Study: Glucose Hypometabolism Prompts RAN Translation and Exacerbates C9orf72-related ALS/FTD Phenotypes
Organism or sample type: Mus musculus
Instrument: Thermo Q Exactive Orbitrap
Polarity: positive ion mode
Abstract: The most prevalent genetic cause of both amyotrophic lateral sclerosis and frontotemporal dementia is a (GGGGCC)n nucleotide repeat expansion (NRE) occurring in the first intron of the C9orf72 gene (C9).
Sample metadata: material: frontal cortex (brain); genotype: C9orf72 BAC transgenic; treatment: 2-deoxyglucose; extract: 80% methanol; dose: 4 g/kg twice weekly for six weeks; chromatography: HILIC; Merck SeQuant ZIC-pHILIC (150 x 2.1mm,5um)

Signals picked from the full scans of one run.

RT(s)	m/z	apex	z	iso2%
3	83.060	2.8e6	-	-
6	81.045	1.5e6	-	-
10	81.045	1.5e6	-	-
24	83.060	3.6e6	-	-
24	136.061	6.2e5	-	-
29	83.060	3.4e6	-	-
36	81.045	1.8e6	-	-
54	130.159	1.5e6	-	-
54	136.061	5.7e5	-	-
55	83.060	3.4e6	-	-
63	171.149	1.1e6	-	-
67	136.061	5.5e5	-	-
69	83.060	3.1e6	-	-
80	83.060	3.4e6	-	-
89	83.060	3.6e6	-	-
103	81.045	1.7e6	-	-
106	81.045	1.7e6	-	-
111	81.045	1.8e6	-	-
114	393.285	5.0e6	1	3
114	552.350	1.1e6	3	-
114	596.376	5.5e5	3	-
115	83.060	5.9e6	-	-
115	508.324	1.4e6	3	-
115	687.430	1.4e6	2	-
115	523.000	1.4e6	3	-
115	493.649	1.4e6	3	-
115	709.443	1.4e6	2	-
115	537.675	1.4e6	3	-
115	478.973	1.3e6	3	-
115	731.456	1.3e6	2	-
115	753.469	1.2e6	2	-
115	775.482	1.1e6	2	-
115	567.026	9.5e5	3	-
115	464.298	9.1e5	3	-
115	376.258	8.7e5	1	3
115	581.701	8.1e5	3	-
115	797.495	7.5e5	2	-
116	643.404	1.4e6	2	-
116	665.417	1.3e6	2	-
116	621.391	1.1e6	2	-
116	599.378	8.0e5	2	-
118	577.365	6.5e5	2	-
120	222.169	7.2e5	1	-
122	384.294	1.3e6	1	-
122	205.143	1.1e6	1	-
122	219.174	6.2e5	1	-
123	233.174	9.5e5	1	-
124	288.289	1.2e7	1	2
124	212.143	6.8e5	1	-
126	309.226	1.9e6	1	2
126	326.253	1.8e6	1	2
126	249.133	9.4e5	1	-
126	266.159	8.9e5	1	-
126	331.208	5.6e5	1	-
127	239.088	3.4e6	1	-
128	83.060	5.7e6	-	-
128	217.106	1.7e6	1	-
128	236.149	7.2e5	1	-
129	251.184	1.1e7	1	1
129	234.133	1.3e6	1	-
129	268.211	1.1e6	1	4
131	273.166	2.2e6	1	-
132	342.248	8.2e5	1	-
132	347.203	6.7e5	1	-
133	325.221	1.2e6	1	-
135	476.305	7.7e5	1	5
136	171.149	1.1e6	-	-
137	432.279	1.5e6	1	3
140	193.143	3.1e6	1	2
140	388.253	2.6e6	1	3
140	210.169	1.4e6	1	9
140	215.125	9.1e5	1	-
140	122.096	5.9e5	1	-
143	344.227	4.6e6	1	2
147	283.174	7.0e5	1	-
148	300.201	2.8e6	1	2
153	256.175	3.2e6	1	1
153	239.148	3.1e6	1	1
153	261.130	5.6e5	1	-
155	192.159	7.2e5	1	-
161	195.122	8.2e6	1	-
161	83.060	4.6e6	-	-
161	114.091	3.9e6	1	-
161	212.149	2.1e6	1	-
161	217.104	1.1e6	1	-
163	124.075	2.2e6	1	-
165	125.107	6.3e5	1	-
167	138.091	3.8e6	1	-
167	198.052	1.6e6	1	-
167	239.078	1.3e6	1	-
167	181.026	5.8e5	-	-
169	189.073	2.1e6	1	-
172	244.263	1.3e6	1	-
172	244.190	6.5e5	-	-
172	245.185	5.7e5	1	-
173	151.096	9.3e6	1	-
173	168.123	4.7e6	1	-
173	173.078	2.1e6	1	1
173	533.324	1.6e6	1	3
173	264.231	1.4e6	1	-
173	130.086	7.2e5	1	-
176	247.166	2.4e6	1	-
183	155.117	7.3e5	1	-
202	130.159	1.4e6	-	-
203	124.058	3.6e6	-	-
203	97.076	6.2e5	1	-
203	153.065	6.0e5	-	-
204	164.081	6.0e5	1	-
206	83.060	4.4e6	-	-
208	123.055	5.1e7	-	-
209	144.982	5.8e5	-	-
212	124.058	2.7e6	-	-
216	153.065	1.8e6	1	-
217	81.045	1.6e6	-	-
221	96.044	2.2e6	1	-
225	83.060	2.9e6	-	-
229	222.185	1.3e6	1	1
232	126.127	6.0e5	1	-
235	250.093	7.4e5	1	-
240	83.060	3.7e6	-	-
247	81.045	1.7e6	-	-
248	83.060	4.0e6	-	-
251	208.169	1.8e6	-	-
254	171.149	1.0e6	-	-
255	130.159	2.3e6	-	-
260	246.169	1.4e6	1	-
267	83.060	3.6e6	-	-
270	168.065	2.4e6	1	-
270	150.055	7.4e5	1	-
274	131.162	1.2e6	-	-
275	130.159	1.4e7	1	-
275	247.166	1.5e6	-	-
279	81.045	1.5e6	-	-
280	130.086	6.9e5	1	-
280	105.042	6.5e5	-	-
282	81.045	1.7e6	-	-
283	199.080	8.8e5	1	-
284	83.060	4.4e6	-	-
286	238.179	6.1e5	1	-
288	273.073	5.7e5	1	9
290	257.099	1.0e7	1	1
290	252.143	6.7e6	1	1
290	235.117	5.4e6	1	1
290	217.106	4.6e6	1	1
290	173.080	1.6e6	1	-
294	83.060	5.0e6	-	-
295	81.045	1.7e6	-	-
300	171.149	9.2e5	-	-
303	232.154	8.3e6	1	1
303	150.112	6.8e6	1	-
305	95.060	6.4e5	-	-
305	132.102	6.1e5	-	-
306	83.060	5.5e6	-	-
309	479.190	2.0e6	-	-
309	114.066	8.9e5	-	-
311	171.149	9.2e5	-	-
312	269.101	2.7e6	-	-
314	268.103	2.8e8	1	1
314	181.141	7.6e5	-	-
314	543.185	5.6e5	1	-
316	268.088	1.9e6	-	-
316	268.115	1.3e6	-	-
316	268.123	7.1e5	-	-
318	180.138	5.8e6	-	-
318	236.164	2.5e6	1	2
319	172.133	1.8e6	1	-
322	113.071	7.9e5	-	-
323	83.060	5.2e6	-	-
323	137.058	8.3e5	1	-
324	136.061	4.7e7	1	-
324	130.159	1.6e6	-	-
324	177.088	7.1e5	-	-
327	113.071	1.2e6	-	-
329	81.045	1.6e6	-	-
332	83.060	4.9e6	-	-
333	95.060	6.4e5	-	-
334	136.048	1.3e6	-	-
340	114.066	9.7e7	1	-
340	227.124	2.7e7	1	-
340	146.117	8.0e6	1	-
340	115.069	4.4e6	1	-
340	172.119	1.8e6	1	-
340	136.048	1.7e6	1	-
340	115.063	1.2e6	1	-
340	124.087	5.8e5	-	-
340	228.122	5.6e5	1	-
343	130.086	1.7e6	1	-
347	102.128	1.5e6	1	-
349	132.102	6.3e5	-	-
350	218.138	2.0e7	1	1
353	158.117	2.9e6	1	-
354	421.058	1.4e6	1	15
354	143.081	6.6e5	1	-
354	288.107	5.8e5	1	-
355	340.135	3.4e6	1	2
355	443.040	1.7e6	1	17
356	241.154	5.1e6	1	1
356	83.060	4.4e6	-	-
356	138.055	1.1e6	1	-
358	95.060	6.0e5	-	-
360	229.154	2.2e6	1	-
360	166.122	9.1e5	-	-
361	291.043	1.1e7	1	9
361	307.017	1.2e6	1	14
361	171.112	1.0e6	-	-
363	269.062	7.1e6	1	8
363	203.125	4.7e6	1	-
363	102.066	3.3e6	1	-
363	327.115	1.3e6	1	10
363	252.035	8.9e5	1	9
363	251.051	7.6e5	1	10
364	83.060	4.8e6	-	-
364	139.050	2.1e6	1	-
364	81.045	1.5e6	-	-
364	121.039	6.9e5	1	-
365	238.104	5.5e6	1	2
368	271.074	6.2e5	1	4
369	178.072	8.4e5	1	-
369	138.043	6.4e5	1	-
369	210.148	5.6e5	1	-
370	130.159	1.6e6	-	-
370	116.107	1.1e6	-	-
371	137.045	4.1e7	1	-
371	195.098	1.5e6	1	-
373	295.065	4.9e6	1	1
373	138.043	6.2e5	1	-
374	159.027	1.2e7	1	-
374	83.060	3.8e6	-	-
374	200.054	3.4e6	1	-
375	175.001	3.8e6	1	7
375	123.055	1.2e6	-	-
377	127.123	1.6e6	1	-
379	178.122	3.2e6	1	1
379	105.042	6.6e5	-	-
379	95.060	6.3e5	-	-
380	144.102	1.6e6	-	-
380	182.081	9.0e5	1	-
380	200.034	7.5e5	-	-
382	102.066	2.2e6	-	-
388	144.102	3.3e6	1	-
388	83.060	3.1e6	-	-
393	262.164	3.0e6	1	1
393	130.159	1.6e6	-	-
393	186.098	1.5e6	1	-
395	196.080	5.9e6	1	-
395	174.098	7.9e5	1	-
396	166.086	2.3e7	1	-
396	120.080	4.8e6	1	1
396	114.091	1.2e6	-	-
396	105.042	7.7e5	-	-
397	76.076	1.5e6	1	-
397	268.103	7.6e5	1	-
397	207.112	6.4e5	1	-
399	185.064	2.2e6	1	-
400	196.133	5.5e6	1	1
400	118.122	4.3e6	1	-
400	136.075	2.9e6	-	-
401	133.072	1.0e6	-	-
401	102.066	1.0e6	-	-
405	86.096	1.1e6	-	-
406	204.122	2.7e8	1	1
406	81.045	1.4e6	-	-
406	102.066	1.2e6	-	-
406	205.120	8.6e5	-	-
406	145.072	5.5e5	-	-
407	205.104	6.8e6	1	-
407	105.042	6.2e5	-	-
407	228.083	5.8e5	-	-
408	227.086	2.7e7	1	1
408	83.060	4.6e6	-	-
408	152.107	2.3e6	-	-
408	173.128	9.0e5	1	-
410	132.102	2.5e7	1	-
410	136.075	2.3e6	-	-
410	243.060	1.8e6	1	8
410	133.105	1.5e6	1	-
410	86.096	1.3e6	1	-
410	204.115	1.3e6	-	-
412	114.091	1.4e6	-	-
413	137.045	1.5e7	-	-
413	495.166	6.2e5	1	-
413	191.048	5.9e5	-	-
415	291.069	4.6e6	1	1
415	178.133	1.0e6	1	-
416	307.043	1.2e6	1	8
416	332.095	1.1e6	1	-
417	130.159	1.4e6	-	-
417	123.055	1.2e6	-	-
417	81.045	1.1e6	-	-
418	118.086	1.2e8	1	-
418	176.139	1.1e7	1	-
418	327.140	9.6e5	1	-
420	269.087	1.8e7	1	1
420	90.066	3.2e6	-	-
420	423.133	2.2e6	1	3
420	178.072	5.8e5	1	-
421	137.045	3.1e7	1	-
421	220.117	3.0e6	1	-
421	102.066	2.4e6	-	-
422	140.068	1.3e6	1	-
422	212.127	9.8e5	1	-
423	537.167	2.2e6	1	4
423	559.149	1.5e6	1	-
423	155.046	9.0e5	-	-
424	90.066	1.7e7	1	-
424	401.152	3.8e6	1	3
424	248.148	2.7e6	1	-
425	196.080	2.6e6	1	-
425	151.086	1.4e6	1	-
428	162.076	9.9e5	-	-
428	119.089	8.2e5	-	-
428	420.125	7.4e5	2	-
429	133.072	2.4e8	1	1
429	265.136	1.1e7	1	1
429	134.075	8.0e6	1	-
429	102.066	6.3e6	1	-
429	286.085	3.9e6	1	2
429	134.069	3.7e6	1	-
429	191.125	1.5e6	-	-
429	172.558	1.3e6	-	-
429	155.059	9.2e5	-	-
429	278.096	7.1e5	2	-
429	352.117	7.0e5	-	-
429	73.039	6.7e5	-	-
429	286.587	5.9e5	2	-
430	90.066	2.3e7	-	-
430	287.118	2.0e7	1	1
430	156.057	7.1e6	1	-
430	144.056	1.5e6	-	-
430	152.045	1.3e6	-	-
430	218.580	1.1e6	2	-
430	138.055	1.0e6	-	-
431	155.053	2.1e8	1	-
431	171.027	1.6e7	-	-
431	218.077	1.1e7	1	3
431	156.050	3.1e6	1	-
431	133.067	1.4e6	-	-
431	173.026	1.2e6	-	-
431	210.088	1.1e6	2	-
431	257.588	9.5e5	-	-
434	224.077	1.0e6	-	-
434	363.104	6.4e5	1	-
435	233.082	1.4e6	-	-
436	162.076	9.0e6	1	1
437	83.060	4.2e6	-	-
437	81.045	1.3e6	-	-
439	138.055	7.2e6	1	-
440	185.064	7.9e6	1	1
440	145.072	4.2e6	1	-
440	317.128	1.3e6	1	-
440	163.082	1.1e6	1	-
440	136.061	6.9e5	-	-
441	299.118	5.3e6	1	1
442	245.160	2.0e6	1	-
442	171.076	1.2e6	1	-
445	277.136	5.0e6	1	1
446	90.091	6.1e5	1	-
447	141.065	4.3e6	1	-
447	148.133	9.5e5	1	-
449	138.091	1.1e6	-	-
450	132.102	1.6e6	-	-
451	244.092	6.0e6	1	1
451	112.050	3.0e6	1	2
451	205.097	2.4e6	-	-
452	188.070	1.1e6	1	-
452	487.177	1.0e6	1	5
452	266.074	6.9e5	1	-
454	123.055	1.1e6	-	-
454	136.061	6.6e5	-	-
455	150.058	1.7e7	1	5
455	133.031	1.6e6	1	4
456	130.159	1.6e6	-	-
460	286.104	7.0e5	1	-
460	288.202	6.6e5	1	-
461	83.060	4.3e6	-	-
461	123.055	1.0e6	-	-
466	227.086	1.0e8	1	-
466	243.059	1.4e7	1	1
466	206.101	4.2e6	-	-
466	263.157	3.6e6	1	-
466	431.182	3.3e6	1	-
466	228.083	2.1e6	-	-
466	282.119	1.7e6	1	-
466	90.066	1.3e6	-	-
466	203.139	1.2e6	1	7
466	123.055	1.1e6	-	-
466	73.039	7.6e5	-	-
466	303.071	6.4e5	1	-
467	205.104	1.9e8	1	1
467	145.072	4.8e7	1	-
467	133.072	2.8e7	1	1
467	409.200	7.1e6	1	2
467	116.045	2.9e6	-	-
467	146.075	2.3e6	1	-
467	130.159	1.6e6	-	-
467	349.168	1.6e6	-	-
467	102.066	1.3e6	1	-
467	224.077	1.2e6	-	-
467	326.125	7.8e5	-	-
467	146.069	7.4e5	1	-
